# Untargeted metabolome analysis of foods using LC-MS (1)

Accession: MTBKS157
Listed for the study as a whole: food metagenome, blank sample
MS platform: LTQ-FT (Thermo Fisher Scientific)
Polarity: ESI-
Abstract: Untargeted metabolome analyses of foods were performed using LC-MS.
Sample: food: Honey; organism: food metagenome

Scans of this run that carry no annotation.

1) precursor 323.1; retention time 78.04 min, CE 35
peak_mz | norm. int. [%]
101.0 | 18
113.0 | 27
116.8 | 2
118.9 | 5
125.0 | 10
129.0 | 5
130.9 | 3
143.1 | 28
154.8 | 2
161.0 | 100
166.9 | 3
179.0 | 18
184.9 | 4
191.1 | 3
203.1 | 13
221.0 | 18
233.1 | 82
235.1 | 6
263.0 | 3
275.0 | 8
277.1 | 3
279.4 | 7
293.2 | 2
305.1 | 50

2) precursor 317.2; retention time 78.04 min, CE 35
peak_mz | norm. int. [%]
299.2 | 100

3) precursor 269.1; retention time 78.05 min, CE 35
peak_mz | norm. int. [%]
92.9 | 2
99.0 | 8
106.9 | 2
113.0 | 3
129.0 | 2
141.4 | 2
145.1 | 2
151.0 | 2
167.1 | 7
168.7 | 2
178.0 | 3
179.1 | 6
181.2 | 4
182.1 | 3
185.0 | 3
197.3 | 14
199.0 | 10
207.1 | 20
221.1 | 4
225.2 | 73
226.2 | 3
233.2 | 2
239.2 | 9
241.2 | 4
251.1 | 100
251.9 | 3

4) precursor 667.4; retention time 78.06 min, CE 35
peak_mz | norm. int. [%]
298.3 | 3
325.3 | 7
453.3 | 2
487.5 | 100
488.6 | 3
567.7 | 4
593.8 | 2

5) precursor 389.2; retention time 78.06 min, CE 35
peak_mz | norm. int. [%]
129.1 | 10
132.9 | 8
143.0 | 8
145.1 | 9
149.0 | 5
159.2 | 5
171.1 | 18
185.2 | 5
199.1 | 13
201.1 | 5
205.1 | 20
219.3 | 11
233.2 | 47
245.1 | 8
247.1 | 30
257.5 | 7
259.2 | 14
261.2 | 72
271.3 | 5
273.2 | 9
275.3 | 100
277.2 | 4
289.2 | 64
295.5 | 7
301.4 | 11
303.3 | 36
311.4 | 7
315.2 | 17
328.9 | 10
329.6 | 7
343.3 | 34
345.1 | 11
353.0 | 14
355.4 | 6
357.4 | 9
371.4 | 91

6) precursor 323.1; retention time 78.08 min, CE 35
peak_mz | norm. int. [%]
101.0 | 23
113.0 | 27
118.9 | 9
125.0 | 7
131.0 | 8
141.0 | 2
143.1 | 27
155.1 | 5
158.9 | 2
160.9 | 100
167.0 | 2
179.0 | 15
197.2 | 5
203.1 | 19
214.9 | 6
221.0 | 24
233.1 | 89
235.1 | 12
245.3 | 2
251.0 | 4
257.3 | 2
263.0 | 5
275.2 | 10
277.0 | 3
279.3 | 7
293.2 | 5
305.2 | 58

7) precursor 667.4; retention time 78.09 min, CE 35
peak_mz | norm. int. [%]
325.4 | 7
487.5 | 100

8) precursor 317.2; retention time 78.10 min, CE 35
peak_mz | norm. int. [%]
299.3 | 100
301.2 | 2

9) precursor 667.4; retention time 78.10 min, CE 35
peak_mz | norm. int. [%]
325.2 | 6
326.2 | 3
336.5 | 3
487.4 | 48
488.5 | 100
505.0 | 2
510.1 | 6
524.4 | 3
570.5 | 4
580.5 | 7
586.9 | 2
597.5 | 6
622.3 | 3
649.4 | 10

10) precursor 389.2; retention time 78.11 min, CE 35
peak_mz | norm. int. [%]
144.0 | 4
157.2 | 10
159.1 | 9
171.2 | 12
173.0 | 7
174.0 | 3
183.3 | 6
187.2 | 3
191.0 | 3
196.9 | 4
205.2 | 7
227.1 | 8
231.2 | 3
233.2 | 36
241.3 | 4
243.5 | 3
247.3 | 44
261.2 | 84
273.3 | 4
275.2 | 43
289.3 | 74
301.3 | 16
303.2 | 57
315.3 | 9
328.5 | 7
329.4 | 12
339.1 | 2
340.7 | 3
343.1 | 11
345.3 | 14
346.3 | 4
353.3 | 8
359.1 | 6
370.7 | 16
371.3 | 100
372.4 | 8

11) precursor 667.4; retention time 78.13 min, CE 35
peak_mz | norm. int. [%]
487.5 | 100
621.4 | 2

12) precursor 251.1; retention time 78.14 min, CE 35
peak_mz | norm. int. [%]
84.4 | 2
89.0 | 2
93.2 | 2
97.1 | 2
99.0 | 1
100.8 | 3
105.8 | 1
108.1 | 3
113.0 | 14
119.1 | 4
120.8 | 2
131.2 | 5
137.1 | 5
143.1 | 1
155.1 | 2
163.3 | 2
165.1 | 6
168.9 | 2
172.8 | 6
177.1 | 4
178.9 | 12
181.2 | 3
186.9 | 5
188.7 | 1
191.0 | 8
193.1 | 1
202.9 | 2
207.2 | 30
208.0 | 3
209.2 | 33
222.2 | 3
223.1 | 49
224.1 | 3
233.0 | 45
235.2 | 4
251.2 | 100

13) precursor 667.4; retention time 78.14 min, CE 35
peak_mz | norm. int. [%]
487.6 | 24
488.5 | 100
568.3 | 2
624.2 | 4

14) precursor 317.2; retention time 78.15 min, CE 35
peak_mz | norm. int. [%]
299.2 | 100
301.4 | 3

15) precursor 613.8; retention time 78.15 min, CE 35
peak_mz | norm. int. [%]
206.0 | 9
213.0 | 6
253.2 | 16
268.0 | 5
271.1 | 11
282.8 | 6
299.0 | 14
323.3 | 8
363.3 | 5
383.3 | 18
397.4 | 5
433.2 | 20
443.4 | 9
452.3 | 42
467.4 | 7
475.8 | 18
478.3 | 9
500.3 | 13
507.5 | 9
537.4 | 9
545.7 | 6
552.2 | 7
567.2 | 100
568.5 | 21
569.6 | 58
577.2 | 15
578.4 | 6
583.2 | 5
595.2 | 36
596.3 | 61
598.2 | 52

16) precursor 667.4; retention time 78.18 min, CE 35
peak_mz | norm. int. [%]
487.4 | 30
488.5 | 100
625.0 | 3

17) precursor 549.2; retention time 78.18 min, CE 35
peak_mz | norm. int. [%]
209.1 | 6
226.0 | 5
387.4 | 4
393.4 | 5
400.6 | 4
408.3 | 9
417.5 | 7
427.1 | 3
442.4 | 12
443.4 | 2
458.7 | 12
461.4 | 3
484.3 | 4
490.7 | 2
503.4 | 100
505.4 | 17
506.4 | 2
518.3 | 7
521.2 | 2
531.3 | 23
535.4 | 3
546.3 | 4

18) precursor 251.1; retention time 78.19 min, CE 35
peak_mz | norm. int. [%]
80.0 | 2
81.8 | 2
88.8 | 4
96.9 | 6
99.0 | 7
101.0 | 7
112.9 | 10
119.0 | 8
134.9 | 4
136.5 | 6
139.1 | 4
140.9 | 2
143.1 | 12
149.0 | 2
149.8 | 11
161.0 | 14
162.1 | 2
165.2 | 4
169.2 | 3
179.0 | 18
183.3 | 2
189.1 | 19
191.2 | 14
193.2 | 2
195.3 | 5
206.2 | 2
207.1 | 40
208.1 | 10
209.2 | 20
221.1 | 2
222.1 | 5
223.1 | 18
224.1 | 4
233.1 | 36
235.4 | 5
251.1 | 100

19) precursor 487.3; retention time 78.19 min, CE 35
peak_mz | norm. int. [%]
393.4 | 7
405.4 | 16
423.3 | 4
425.4 | 13
427.6 | 5
437.4 | 31
441.3 | 2
443.4 | 5
451.3 | 2
468.4 | 4
469.4 | 100
470.5 | 4

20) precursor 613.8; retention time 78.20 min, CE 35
peak_mz | norm. int. [%]
174.1 | 20
245.5 | 45
268.8 | 44
281.1 | 16
330.2 | 15
331.0 | 37
359.1 | 55
410.3 | 22
437.4 | 19
441.7 | 14
452.3 | 60
466.2 | 27
467.4 | 19
490.2 | 25
509.1 | 9
517.8 | 18
542.3 | 40
546.6 | 29
551.1 | 47
553.8 | 49
567.1 | 100
569.4 | 77
581.6 | 13
596.1 | 43
610.0 | 28

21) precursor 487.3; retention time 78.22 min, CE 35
peak_mz | norm. int. [%]
339.3 | 4
345.1 | 2
393.3 | 7
405.5 | 9
423.4 | 4
425.5 | 16
427.5 | 5
437.4 | 24
441.4 | 3
443.4 | 5
451.3 | 3
469.4 | 100
470.3 | 3

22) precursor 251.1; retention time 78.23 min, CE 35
peak_mz | norm. int. [%]
72.9 | 6
85.0 | 5
89.1 | 5
100.8 | 4
111.1 | 3
113.0 | 16
115.0 | 4
125.1 | 5
127.1 | 3
130.9 | 3
133.0 | 3
136.9 | 7
143.0 | 13
146.0 | 3
149.0 | 21
157.2 | 11
158.7 | 3
161.0 | 13
165.1 | 4
179.0 | 32
180.3 | 4
183.0 | 3
189.3 | 6
191.0 | 20
193.2 | 8
194.5 | 6
197.0 | 2
205.0 | 12
206.1 | 8
207.1 | 52
208.1 | 9
209.3 | 39
223.2 | 31
233.3 | 56
235.9 | 13
251.1 | 100

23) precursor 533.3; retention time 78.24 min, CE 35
peak_mz | norm. int. [%]
213.3 | 12
219.3 | 9
273.2 | 32
279.0 | 30
282.8 | 34
299.6 | 18
329.5 | 17
339.2 | 21
373.9 | 14
390.8 | 13
429.1 | 16
430.5 | 31
437.7 | 40
468.8 | 16
471.6 | 40
473.7 | 15
487.1 | 100
489.1 | 14
492.8 | 20
495.2 | 100
514.2 | 15
515.4 | 94
519.4 | 25

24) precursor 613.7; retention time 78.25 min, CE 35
peak_mz | norm. int. [%]
224.4 | 73
240.9 | 40
283.0 | 43
283.6 | 16
285.0 | 28
315.1 | 28
402.3 | 20
414.3 | 24
449.3 | 36
452.4 | 91
468.4 | 25
469.6 | 19
476.8 | 22
484.0 | 36
487.4 | 65
523.6 | 27
524.6 | 22
532.7 | 11
542.3 | 26
545.3 | 25
553.7 | 16
566.9 | 73
567.9 | 22
569.7 | 19
570.4 | 33
577.3 | 89
578.5 | 16
595.5 | 51
596.4 | 100

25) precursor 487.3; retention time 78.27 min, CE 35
peak_mz | norm. int. [%]
339.5 | 4
393.6 | 8
405.5 | 10
423.4 | 3
425.5 | 10
427.4 | 7
437.5 | 30
441.6 | 4
443.4 | 4
469.4 | 100
470.4 | 3

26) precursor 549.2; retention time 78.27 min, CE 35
peak_mz | norm. int. [%]
179.1 | 6
215.0 | 7
242.6 | 3
351.0 | 10
365.0 | 5
367.5 | 13
380.3 | 11
469.3 | 8
487.4 | 25
493.8 | 26
503.1 | 100
503.7 | 24
505.2 | 4
513.9 | 6
521.1 | 17
531.5 | 30

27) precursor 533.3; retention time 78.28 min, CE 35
peak_mz | norm. int. [%]
190.8 | 53
247.0 | 18
289.4 | 34
372.2 | 68
397.4 | 57
453.3 | 18
465.5 | 26
488.0 | 100
489.1 | 92
503.5 | 56
515.2 | 15
516.3 | 9

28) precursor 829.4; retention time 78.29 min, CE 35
peak_mz | norm. int. [%]
279.9 | 25
325.5 | 29
339.3 | 57
341.3 | 86
451.8 | 71
487.1 | 100
487.9 | 100
491.2 | 18
499.3 | 44
519.5 | 17
556.9 | 13
577.4 | 96
667.4 | 32
708.3 | 16
739.4 | 41
768.9 | 31
782.5 | 35
784.6 | 50
785.5 | 44
786.2 | 34
812.2 | 60

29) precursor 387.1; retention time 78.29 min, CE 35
peak_mz | norm. int. [%]
160.9 | 3
179.0 | 13
214.3 | 5
241.1 | 4
260.8 | 2
262.2 | 2
284.2 | 3
287.3 | 4
297.0 | 4
309.6 | 3
311.1 | 4
315.3 | 7
319.2 | 4
323.2 | 16
327.4 | 5
340.5 | 4
341.2 | 100
342.1 | 4
343.4 | 12
351.6 | 4
353.6 | 3
359.2 | 12
368.4 | 18
369.2 | 45
371.5 | 4

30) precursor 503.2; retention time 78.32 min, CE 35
peak_mz | norm. int. [%]
142.9 | 6
160.9 | 29
179.0 | 33
220.9 | 24
262.6 | 14
266.0 | 4
270.4 | 4
275.1 | 14
277.2 | 20
280.8 | 16
305.2 | 5
321.2 | 7
323.1 | 100
341.2 | 30
347.0 | 4
378.0 | 7
383.6 | 4
385.5 | 5
412.4 | 7
413.6 | 7
414.4 | 4
424.0 | 13
426.4 | 8
431.7 | 11
441.5 | 7
442.4 | 7
443.2 | 34
455.9 | 5
457.2 | 17
458.9 | 43
459.6 | 19
467.1 | 4
484.2 | 21
485.2 | 45
485.9 | 12
502.8 | 5
